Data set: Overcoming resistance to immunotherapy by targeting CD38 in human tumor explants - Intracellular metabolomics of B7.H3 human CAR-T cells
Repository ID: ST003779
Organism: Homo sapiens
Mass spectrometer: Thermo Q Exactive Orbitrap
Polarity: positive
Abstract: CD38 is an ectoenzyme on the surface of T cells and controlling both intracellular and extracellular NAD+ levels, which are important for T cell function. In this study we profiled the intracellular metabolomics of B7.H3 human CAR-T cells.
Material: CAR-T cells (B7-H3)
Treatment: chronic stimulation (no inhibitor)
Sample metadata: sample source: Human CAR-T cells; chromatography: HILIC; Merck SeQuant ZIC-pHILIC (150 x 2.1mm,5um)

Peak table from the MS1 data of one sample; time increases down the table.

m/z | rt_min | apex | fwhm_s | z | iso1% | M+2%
196.061 | 2.11 | 6.1e5 | 8 | - | - | -
111.081 | 2.11 | 4.4e5 | 8 | - | - | -
450.322 | 2.11 | 3.5e5 | 8 | - | - | -
229.157 | 2.11 | 3.2e5 | 5 | - | - | -
359.181 | 2.11 | 3.1e5 | 5 | - | - | -
432.311 | 2.11 | 3.0e5 | 5 | - | - | -
407.120 | 2.11 | 2.9e5 | 6 | - | - | -
329.124 | 2.11 | 2.4e5 | 7 | - | - | -
186.149 | 2.11 | 2.3e5 | 16 | - | - | -
353.146 | 2.13 | 7.8e5 | 8 | - | - | -
276.098 | 2.13 | 6.2e5 | 24 | - | - | -
327.201 | 2.13 | 6.1e5 | 6 | - | - | -
167.118 | 2.13 | 6.0e5 | 13 | - | - | -
221.092 | 2.13 | 4.1e5 | 70 | - | - | -
156.102 | 2.13 | 2.3e5 | 20 | - | - | -
135.102 | 2.15 | 2.1e6 | 6 | - | - | -
326.135 | 2.15 | 2.0e6 | 16 | - | - | -
218.093 | 2.15 | 1.8e6 | 10 | - | - | -
156.138 | 2.15 | 1.8e6 | 7 | - | - | -
246.243 | 2.15 | 1.5e6 | 14 | - | - | -
315.264 | 2.15 | 1.4e6 | 8 | - | - | -
403.125 | 2.15 | 1.1e6 | 21 | - | - | -
187.144 | 2.15 | 1.0e6 | 16 | - | - | -
312.145 | 2.15 | 9.7e5 | 13 | - | - | -
270.085 | 2.15 | 5.0e5 | 10 | - | - | -
319.140 | 2.15 | 4.8e5 | 16 | - | - | -
188.082 | 2.15 | 2.8e5 | 10 | - | - | -
192.113 | 2.17 | 1.9e6 | 8 | - | - | -
303.145 | 2.17 | 1.5e6 | 9 | - | - | -
278.114 | 2.17 | 1.5e6 | 37 | - | - | -
181.061 | 2.17 | 1.2e6 | 8 | - | - | -
212.165 | 2.17 | 1.1e6 | 7 | - | - | -
155.118 | 2.17 | 1.1e6 | 7 | - | - | -
269.101 | 2.17 | 1.1e6 | 12 | - | - | -
310.249 | 2.17 | 9.3e5 | 7 | - | - | -
130.086 | 2.17 | 8.1e5 | 7 | - | - | -
421.136 | 2.17 | 7.4e5 | 12 | - | - | -
142.123 | 2.17 | 7.2e5 | 19 | - | - | -
255.106 | 2.17 | 7.1e5 | 7 | - | - | -
315.145 | 2.17 | 7.1e5 | 21 | - | - | -
226.071 | 2.17 | 7.1e5 | 8 | - | - | -
400.244 | 2.17 | 7.0e5 | 8 | - | - | -
100.063 | 2.17 | 7.0e5 | 6 | - | - | -
361.151 | 2.17 | 6.5e5 | 29 | - | - | -
181.097 | 2.17 | 6.4e5 | 23 | - | - | -
198.113 | 2.17 | 6.2e5 | 13 | - | - | -
161.092 | 2.17 | 6.0e5 | 7 | - | - | -
163.087 | 2.17 | 6.0e5 | 8 | - | - | -
275.150 | 2.17 | 5.9e5 | 8 | - | - | -
219.113 | 2.17 | 5.8e5 | 10 | - | - | -
351.130 | 2.17 | 5.8e5 | 7 | - | - | -
308.124 | 2.17 | 5.7e5 | 19 | - | - | -
264.098 | 2.17 | 4.6e5 | 21 | - | - | -
246.087 | 2.17 | 4.5e5 | 17 | - | - | -
330.156 | 2.17 | 4.5e5 | 21 | - | - | -
174.076 | 2.17 | 4.5e5 | 10 | - | - | -
268.093 | 2.17 | 4.4e5 | 20 | - | - | -
252.134 | 2.17 | 4.1e5 | 32 | - | - | -
237.160 | 2.17 | 4.1e5 | 5 | - | - | -
165.102 | 2.17 | 3.6e5 | 15 | - | - | -
154.123 | 2.17 | 3.2e5 | 15 | - | - | -
206.045 | 2.17 | 3.2e5 | 15 | - | - | -
145.097 | 2.19 | 2.0e6 | 3 | - | - | -
126.103 | 2.19 | 1.7e6 | 6 | - | - | -
205.109 | 2.19 | 1.5e6 | 6 | - | - | -
260.134 | 2.19 | 1.4e6 | 6 | - | - | -
184.108 | 2.19 | 1.4e6 | 5 | - | - | -
340.176 | 2.19 | 1.4e6 | 7 | - | - | -
111.092 | 2.19 | 1.3e6 | 7 | - | - | -
291.145 | 2.19 | 1.3e6 | 8 | - | - | -
180.102 | 2.19 | 1.3e6 | 9 | - | - | -
125.082 | 2.19 | 1.3e6 | 8 | - | - | -
148.087 | 2.19 | 1.2e6 | 7 | - | - | -
338.098 | 2.19 | 1.2e6 | 5 | - | - | -
299.149 | 2.19 | 1.2e6 | 7 | - | - | -
251.103 | 2.19 | 1.0e6 | 21 | - | - | -
294.109 | 2.19 | 1.0e6 | 48 | - | - | -
249.146 | 2.19 | 1.0e6 | 8 | - | - | -
114.066 | 2.19 | 9.6e5 | 7 | - | - | -
307.188 | 2.19 | 9.5e5 | 5 | - | - | -
111.055 | 2.19 | 9.4e5 | 8 | - | - | -
180.113 | 2.19 | 8.8e5 | 5 | - | - | -
217.109 | 2.19 | 8.6e5 | 8 | - | - | -
99.055 | 2.19 | 8.6e5 | 8 | - | - | -
241.119 | 2.19 | 8.0e5 | 6 | - | - | -
143.082 | 2.19 | 8.0e5 | 10 | - | - | -
142.098 | 2.19 | 8.0e5 | 6 | - | - | -
281.113 | 2.19 | 7.9e5 | 8 | - | - | -
135.067 | 2.19 | 6.8e5 | 10 | - | - | -
235.119 | 2.19 | 6.8e5 | 7 | - | - | -
261.087 | 2.19 | 6.7e5 | 13 | - | - | -
260.103 | 2.19 | 6.6e5 | 16 | - | - | -
263.114 | 2.19 | 6.6e5 | 25 | - | - | -
150.066 | 2.19 | 6.5e5 | 6 | - | - | -
528.181 | 2.19 | 6.5e5 | 6 | - | - | -
255.135 | 2.19 | 6.1e5 | 6 | - | - | -
153.114 | 2.19 | 6.0e5 | 8 | - | - | -
289.130 | 2.19 | 5.7e5 | 19 | - | - | -
305.157 | 2.19 | 5.6e5 | 7 | - | - | -
234.097 | 2.19 | 5.4e5 | 20 | - | - | -
230.140 | 2.19 | 5.4e5 | 8 | - | - | -
321.131 | 2.19 | 5.4e5 | 8 | - | - | -
243.098 | 2.19 | 5.3e5 | 5 | - | - | -
257.150 | 2.19 | 4.9e5 | 6 | - | - | -
258.135 | 2.19 | 4.9e5 | 6 | - | - | -
304.093 | 2.19 | 4.7e5 | 8 | - | - | -
324.119 | 2.19 | 4.7e5 | 9 | - | - | -
253.155 | 2.19 | 4.6e5 | 8 | - | - | -
198.149 | 2.19 | 4.5e5 | 8 | - | - | -
269.077 | 2.19 | 4.4e5 | 12 | - | - | -
191.082 | 2.19 | 4.4e5 | 23 | - | - | -
274.151 | 2.19 | 4.3e5 | 8 | - | - | -
263.103 | 2.19 | 4.3e5 | 15 | - | - | -
160.087 | 2.19 | 4.3e5 | 8 | - | - | -
195.113 | 2.19 | 4.2e5 | 20 | - | - | -
173.092 | 2.19 | 4.1e5 | 12 | - | - | -
202.086 | 2.19 | 4.1e5 | 12 | - | - | -
290.114 | 2.19 | 4.0e5 | 23 | - | - | -
253.119 | 2.19 | 3.7e5 | 6 | - | - | -
363.130 | 2.19 | 3.7e5 | 7 | - | - | -
288.145 | 2.19 | 3.7e5 | 6 | - | - | -
125.090 | 2.19 | 3.5e5 | 7 | - | - | -
152.107 | 2.19 | 3.5e5 | 21 | - | - | -
329.172 | 2.19 | 3.4e5 | 15 | - | - | -
320.124 | 2.19 | 3.2e5 | 69 | - | - | -
123.067 | 2.21 | 2.3e6 | 6 | - | - | -
152.082 | 2.21 | 2.3e6 | 16 | - | - | -
197.129 | 2.21 | 2.3e6 | 13 | - | - | -
155.093 | 2.21 | 2.3e6 | 5 | - | - | -
208.119 | 2.21 | 2.2e6 | 5 | - | - | -
287.233 | 2.21 | 2.1e6 | 7 | - | - | -
181.109 | 2.21 | 2.1e6 | 8 | - | - | -
175.098 | 2.21 | 2.1e6 | 6 | - | - | -
149.082 | 2.21 | 2.1e6 | 6 | - | - | -
169.109 | 2.21 | 2.0e6 | 6 | - | - | -
220.119 | 2.21 | 2.0e6 | 5 | - | - | -
170.093 | 2.21 | 1.9e6 | 7 | - | - | -
194.104 | 2.21 | 1.9e6 | 5 | - | - | -
144.113 | 2.21 | 1.8e6 | 5 | - | - | -
168.113 | 2.21 | 1.7e6 | 6 | - | - | -
217.120 | 2.21 | 1.6e6 | 5 | - | - | -
126.066 | 2.21 | 1.6e6 | 7 | - | - | -
269.113 | 2.21 | 1.6e6 | 20 | - | - | -
202.109 | 2.21 | 1.6e6 | 6 | - | - | -
216.124 | 2.21 | 1.5e6 | 7 | - | - | -
262.151 | 2.21 | 1.5e6 | 7 | - | - | -
178.109 | 2.21 | 1.5e6 | 6 | - | - | -
115.087 | 2.21 | 1.5e6 | 9 | - | - | -
256.176 | 2.21 | 1.5e6 | 5 | - | - | -
139.098 | 2.21 | 1.5e6 | 7 | - | - | -
113.071 | 2.21 | 1.5e6 | 6 | - | - | -
164.093 | 2.21 | 1.4e6 | 6 | - | - | -
138.066 | 2.21 | 1.4e6 | 6 | - | - | -
138.103 | 2.21 | 1.4e6 | 6 | - | - | -
206.104 | 2.21 | 1.4e6 | 5 | - | - | -
150.103 | 2.21 | 1.3e6 | 6 | - | - | -
322.103 | 2.21 | 1.3e6 | 27 | - | - | -
328.150 | 2.21 | 1.3e6 | 13 | - | - | -
165.114 | 2.21 | 1.3e6 | 6 | - | - | -
177.114 | 2.21 | 1.2e6 | 6 | - | - | -
165.077 | 2.21 | 1.2e6 | 6 | - | - | -
156.077 | 2.21 | 1.2e6 | 8 | - | - | -
232.119 | 2.21 | 1.2e6 | 6 | - | - | -
141.077 | 2.21 | 1.2e6 | 6 | - | - | -
174.149 | 2.21 | 1.2e6 | 10 | - | - | -
127.087 | 2.21 | 1.2e6 | 7 | - | - | -
176.093 | 2.21 | 1.1e6 | 5 | - | - | -
188.093 | 2.21 | 1.1e6 | 6 | - | - | -
197.104 | 2.21 | 1.1e6 | 5 | - | - | -
284.133 | 2.21 | 1.1e6 | 7 | - | - | -
209.104 | 2.21 | 1.1e6 | 5 | - | - | -
218.103 | 2.21 | 1.1e6 | 6 | - | - | -
191.093 | 2.21 | 1.1e6 | 6 | - | - | -
161.082 | 2.21 | 1.1e6 | 7 | - | - | -
273.135 | 2.21 | 9.6e5 | 7 | - | - | -
223.140 | 2.21 | 9.5e5 | 6 | - | - | -
189.114 | 2.21 | 9.4e5 | 5 | - | - | -
128.082 | 2.21 | 9.4e5 | 6 | - | - | -
246.135 | 2.21 | 8.9e5 | 5 | - | - | -
310.213 | 2.21 | 8.8e5 | 10 | - | - | -
195.088 | 2.21 | 8.6e5 | 5 | - | - | -
187.098 | 2.21 | 8.5e5 | 3 | - | - | -
219.124 | 2.21 | 8.3e5 | 9 | - | - | -
153.077 | 2.21 | 8.1e5 | 7 | - | - | -
204.087 | 2.21 | 7.8e5 | 7 | - | - | -
244.119 | 2.21 | 7.4e5 | 7 | - | - | -
223.119 | 2.21 | 7.4e5 | 9 | - | - | -
272.101 | 2.21 | 7.3e5 | 7 | - | - | -
204.125 | 2.21 | 7.0e5 | 7 | - | - | -
162.076 | 2.21 | 7.0e5 | 13 | - | - | -
173.082 | 2.21 | 6.9e5 | 8 | - | - | -
168.077 | 2.21 | 6.9e5 | 9 | - | - | -
184.170 | 2.21 | 6.8e5 | 6 | - | - | -
134.071 | 2.21 | 6.5e5 | 6 | - | - | -
196.108 | 2.21 | 6.4e5 | 5 | - | - | -
210.088 | 2.21 | 6.3e5 | 14 | - | - | -
221.103 | 2.21 | 6.3e5 | 6 | - | - | -
196.119 | 2.21 | 6.2e5 | 6 | - | - | -
180.077 | 2.21 | 6.2e5 | 13 | - | - | -
203.093 | 2.21 | 6.2e5 | 6 | - | - | -
180.088 | 2.21 | 5.6e5 | 9 | - | - | -
238.082 | 2.21 | 5.6e5 | 9 | - | - | -
229.109 | 2.21 | 4.9e5 | 14 | - | - | -
210.076 | 2.21 | 4.8e5 | 9 | - | - | -
228.124 | 2.21 | 4.5e5 | 8 | - | - | -
323.087 | 2.21 | 4.3e5 | 17 | - | - | -
349.151 | 2.21 | 4.3e5 | 46 | - | - | -
200.093 | 2.21 | 4.3e5 | 8 | - | - | -
304.129 | 2.21 | 4.2e5 | 14 | - | - | -
257.114 | 2.21 | 4.2e5 | 8 | - | - | -
145.072 | 2.21 | 4.2e5 | 8 | - | - | -
275.114 | 2.21 | 4.1e5 | 19 | - | - | -
327.138 | 2.21 | 4.0e5 | 19 | - | - | -
318.107 | 2.21 | 3.7e5 | 9 | - | - | -
225.160 | 2.21 | 3.3e5 | 17 | - | - | -
287.113 | 2.21 | 2.8e5 | 16 | - | - | -
211.108 | 2.23 | 2.1e6 | 16 | - | - | -
153.102 | 2.23 | 1.2e6 | 15 | - | - | -
347.085 | 2.23 | 1.1e6 | 9 | - | - | -
341.098 | 2.23 | 8.4e5 | 17 | - | - | -
218.212 | 2.23 | 8.1e5 | 14 | - | - | -
200.145 | 2.23 | 6.8e5 | 10 | - | - | -
321.156 | 2.23 | 6.3e5 | 22 | - | - | -
341.171 | 2.23 | 5.6e5 | 13 | - | - | -
125.107 | 2.23 | 5.0e5 | 32 | - | - | -
189.063 | 2.23 | 5.0e5 | 17 | - | - | -
249.087 | 2.23 | 4.7e5 | 30 | - | - | -
117.102 | 2.23 | 3.9e5 | 32 | - | - | -
196.097 | 2.23 | 3.4e5 | 14 | - | - | -
334.160 | 2.23 | 2.7e5 | 17 | - | - | -
310.103 | 2.25 | 1.2e6 | 22 | - | - | -
423.151 | 2.25 | 1.1e6 | 29 | - | - | -
244.082 | 2.25 | 7.0e5 | 14 | - | - | -
277.130 | 2.25 | 5.9e5 | 34 | - | - | -
795.609 | 2.25 | 4.2e5 | 24 | - | - | -
770.605 | 2.25 | 3.3e5 | 21 | - | - | -
240.064 | 2.27 | 3.8e5 | 19 | - | - | -
363.080 | 2.27 | 2.5e5 | 16 | - | - | -
179.082 | 2.29 | 5.1e5 | 36 | - | - | -
733.558 | 2.29 | 4.3e5 | 22 | - | - | -
261.098 | 2.29 | 3.5e5 | 23 | - | - | -
745.593 | 2.29 | 3.0e5 | 21 | - | - | -
221.111 | 2.29 | 2.8e5 | 21 | - | - | -
274.092 | 2.31 | 1.7e6 | 14 | 1 | 13 | -
180.066 | 2.31 | 9.1e5 | 19 | - | - | -
207.077 | 2.31 | 3.2e5 | 60 | - | - | -
136.062 | 2.31 | 2.8e5 | 6 | - | - | -
716.559 | 2.31 | 2.3e5 | 6 | - | - | -
268.129 | 2.33 | 1.7e6 | 58 | - | - | -
234.077 | 2.33 | 1.2e6 | 23 | - | - | -
155.045 | 2.33 | 1.1e6 | 14 | - | - | -
217.104 | 2.33 | 9.8e5 | 14 | - | - | -
200.056 | 2.33 | 6.9e5 | 10 | - | - | -
201.040 | 2.33 | 4.9e5 | 13 | - | - | -
140.034 | 2.33 | 3.8e5 | 10 | - | - | -
338.342 | 2.33 | 3.8e5 | 36 | - | - | -
105.110 | 2.33 | 2.9e5 | 26 | - | - | -
292.092 | 2.33 | 2.8e5 | 30 | - | - | -
135.055 | 2.33 | 2.5e5 | 15 | - | - | -
136.040 | 2.33 | 2.5e5 | 9 | - | - | -
133.086 | 2.33 | 2.3e5 | 5 | - | - | -
233.103 | 2.34 | 9.5e5 | 19 | - | - | -
177.066 | 2.34 | 7.5e5 | 27 | - | - | -
133.076 | 2.34 | 6.5e5 | 28 | - | - | -
308.088 | 2.34 | 5.4e5 | 24 | - | - | -
223.072 | 2.34 | 4.1e5 | 15 | - | - | -
193.098 | 2.34 | 3.6e5 | 22 | - | - | -
762.591 | 2.34 | 2.9e5 | 23 | - | - | -
139.123 | 2.38 | 7.0e5 | 16 | - | - | -
212.149 | 2.38 | 4.3e5 | 15 | - | - | -
198.088 | 2.38 | 3.1e5 | 15 | - | - | -
793.593 | 2.38 | 2.7e5 | 15 | - | - | -
813.620 | 2.38 | 2.5e5 | 9 | - | - | -
156.066 | 2.40 | 2.0e6 | 12 | - | - | -
138.079 | 2.40 | 1.4e6 | 14 | - | - | -
283.030 | 2.40 | 9.7e5 | 25 | - | - | -
814.632 | 2.40 | 2.8e5 | 21 | - | - | -
139.087 | 2.42 | 1.2e6 | 53 | - | - | -
199.072 | 2.42 | 1.0e6 | 20 | - | - | -
154.050 | 2.42 | 7.0e5 | 16 | - | - | -
178.061 | 2.42 | 6.4e5 | 14 | - | - | -
279.109 | 2.42 | 4.0e5 | 30 | - | - | -
287.087 | 2.42 | 3.1e5 | 29 | - | - | -
123.092 | 2.42 | 2.5e5 | 17 | - | - | -
203.103 | 2.44 | 2.0e6 | 22 | - | - | -
241.082 | 2.44 | 1.8e6 | 24 | 1 | 13 | -
342.093 | 2.44 | 1.0e6 | 31 | - | - | -
201.076 | 2.44 | 7.3e5 | 12 | - | - | -
171.065 | 2.44 | 5.1e5 | 12 | - | - | -
239.054 | 2.44 | 4.0e5 | 19 | - | - | -
277.043 | 2.44 | 4.0e5 | 21 | - | - | -
261.048 | 2.44 | 3.6e5 | 21 | - | - | -
293.038 | 2.44 | 3.1e5 | 20 | - | - | -
221.056 | 2.44 | 2.8e5 | 14 | - | - | -
154.086 | 2.44 | 2.3e5 | 48 | - | - | -
240.087 | 2.44 | 2.3e5 | 31 | - | - | -
136.063 | 2.46 | 7.3e5 | 12 | - | - | -
168.079 | 2.46 | 5.8e5 | 16 | - | - | -
299.087 | 2.46 | 4.6e5 | 45 | - | - | -
220.072 | 2.46 | 4.2e5 | 25 | - | - | -
280.093 | 2.46 | 4.1e5 | 47 | - | - | -
173.129 | 2.46 | 3.3e5 | 20 | - | - | -
174.113 | 2.46 | 2.7e5 | 29 | - | - | -
145.050 | 2.46 | 2.4e5 | 12 | - | - | -
121.076 | 2.48 | 1.3e6 | 17 | - | - | -
167.076 | 2.48 | 6.6e5 | 8 | - | - | -
271.056 | 2.48 | 5.2e5 | 21 | - | - | -
85.040 | 2.48 | 5.1e5 | 15 | - | - | -
124.076 | 2.48 | 4.4e5 | 13 | - | - | -
120.068 | 2.48 | 4.0e5 | 19 | - | - | -
178.087 | 2.48 | 3.8e5 | 16 | - | - | -
152.071 | 2.48 | 3.0e5 | 23 | - | - | -
329.134 | 2.48 | 3.0e5 | 24 | - | - | -
183.096 | 2.48 | 2.5e5 | 13 | - | - | -
190.050 | 2.48 | 2.4e5 | 31 | - | - | -
160.076 | 2.50 | 1.7e6 | 12 | - | - | -
295.092 | 2.50 | 6.3e5 | 27 | - | - | -
256.093 | 2.50 | 4.8e5 | 21 | - | - | -
272.151 | 2.50 | 4.8e5 | 29 | - | - | -
277.082 | 2.50 | 4.5e5 | 24 | - | - | -
260.076 | 2.50 | 2.7e5 | 29 | - | - | -
236.103 | 2.52 | 1.8e6 | 21 | 1 | 13 | -
267.098 | 2.52 | 1.6e6 | 20 | 1 | 18 | -
222.053 | 2.52 | 1.5e6 | 12 | - | - | -
198.053 | 2.52 | 1.5e6 | 12 | - | - | -
255.061 | 2.52 | 1.4e6 | 15 | - | - | -
203.055 | 2.52 | 3.0e5 | 12 | - | - | -
185.045 | 2.52 | 2.7e5 | 10 | - | - | -
127.087 | 2.54 | 2.2e6 | 14 | - | - | -
165.066 | 2.54 | 1.1e6 | 38 | - | - | -
285.108 | 2.54 | 7.0e5 | 23 | - | - | -
220.082 | 2.54 | 6.8e5 | 13 | - | - | -
198.076 | 2.54 | 6.0e5 | 26 | - | - | -
167.093 | 2.54 | 5.5e5 | 15 | - | - | -
170.093 | 2.54 | 4.7e5 | 8 | - | - | -
168.089 | 2.54 | 3.5e5 | 13 | - | - | -
178.109 | 2.54 | 3.4e5 | 13 | - | - | -
239.122 | 2.54 | 3.0e5 | 19 | - | - | -
262.129 | 2.54 | 2.7e5 | 15 | - | - | -
276.196 | 2.54 | 2.6e5 | 24 | - | - | -
190.061 | 2.54 | 2.6e5 | 13 | - | - | -
251.114 | 2.54 | 2.5e5 | 27 | - | - | -
176.093 | 2.54 | 2.5e5 | 8 | - | - | -
203.082 | 2.56 | 6.5e5 | 17 | - | - | -
182.045 | 2.56 | 6.2e5 | 23 | - | - | -
184.072 | 2.56 | 4.8e5 | 14 | - | - | -
317.075 | 2.56 | 4.8e5 | 15 | - | - | -
157.072 | 2.56 | 3.2e5 | 17 | - | - | -
258.109 | 2.56 | 2.5e5 | 15 | - | - | -
222.040 | 2.58 | 6.2e5 | 17 | - | - | -
304.300 | 2.58 | 2.9e5 | 43 | - | - | -
256.065 | 2.58 | 2.5e5 | 9 | - | - | -
153.066 | 2.60 | 1.4e6 | 35 | - | - | -
85.076 | 2.60 | 1.3e6 | 5 | - | - | -
103.087 | 2.60 | 7.3e5 | 12 | - | - | -
271.043 | 2.60 | 5.1e5 | 12 | - | - | -
138.092 | 2.60 | 4.5e5 | 19 | - | - | -
257.063 | 2.60 | 3.6e5 | 13 | - | - | -
240.093 | 2.60 | 2.7e5 | 23 | - | - | -
213.123 | 2.60 | 2.3e5 | 37 | - | - | -
182.081 | 2.62 | 1.2e6 | 15 | - | - | -
194.081 | 2.62 | 7.4e5 | 26 | - | - | -
208.072 | 2.62 | 4.8e5 | 13 | - | - | -
243.106 | 2.62 | 3.3e5 | 19 | - | - | -
113.035 | 2.63 | 6.7e5 | 10 | - | - | -
175.087 | 2.63 | 5.6e5 | 13 | - | - | -
233.092 | 2.63 | 4.6e5 | 30 | - | - | -
237.087 | 2.63 | 4.6e5 | 41 | - | - | -
230.066 | 2.63 | 4.4e5 | 14 | - | - | -
110.060 | 2.63 | 3.9e5 | 17 | - | - | -
351.166 | 2.63 | 3.8e5 | 72 | - | - | -
293.124 | 2.63 | 3.8e5 | 46 | - | - | -
249.061 | 2.63 | 2.6e5 | 6 | - | - | -
319.090 | 2.63 | 2.4e5 | 20 | - | - | -
202.098 | 2.63 | 2.3e5 | 20 | - | - | -
204.113 | 2.63 | 2.3e5 | 21 | - | - | -
127.050 | 2.65 | 2.2e6 | 12 | - | - | -
228.048 | 2.65 | 1.3e6 | 14 | - | - | -
229.071 | 2.65 | 8.6e5 | 13 | - | - | -
183.113 | 2.65 | 6.3e5 | 37 | - | - | -
173.079 | 2.65 | 5.9e5 | 14 | - | - | -
283.092 | 2.65 | 4.6e5 | 33 | - | - | -
168.123 | 2.67 | 1.0e6 | 13 | - | - | -
189.114 | 2.67 | 5.8e5 | 24 | - | - | -
269.132 | 2.67 | 2.5e5 | 42 | - | - | -
89.060 | 2.69 | 4.0e5 | 12 | - | - | -
116.017 | 2.69 | 3.8e5 | 14 | - | - | -
432.115 | 2.69 | 2.6e5 | 15 | - | - | -
110.024 | 2.71 | 1.9e6 | 17 | - | - | -
256.082 | 2.71 | 9.9e5 | 16 | - | - | -
295.140 | 2.71 | 5.8e5 | 56 | - | - | -
286.103 | 2.71 | 3.0e5 | 26 | - | - | -
105.045 | 2.71 | 2.9e5 | 19 | - | - | -
218.093 | 2.73 | 1.2e6 | 28 | - | - | -
146.045 | 2.73 | 1.1e6 | 11 | - | - | -
206.139 | 2.73 | 1.0e6 | 16 | - | - | -
187.060 | 2.73 | 7.0e5 | 13 | - | - | -
166.040 | 2.73 | 4.5e5 | 7 | - | - | -
167.089 | 2.73 | 4.3e5 | 8 | - | - | -
112.076 | 2.73 | 4.0e5 | 16 | - | - | -
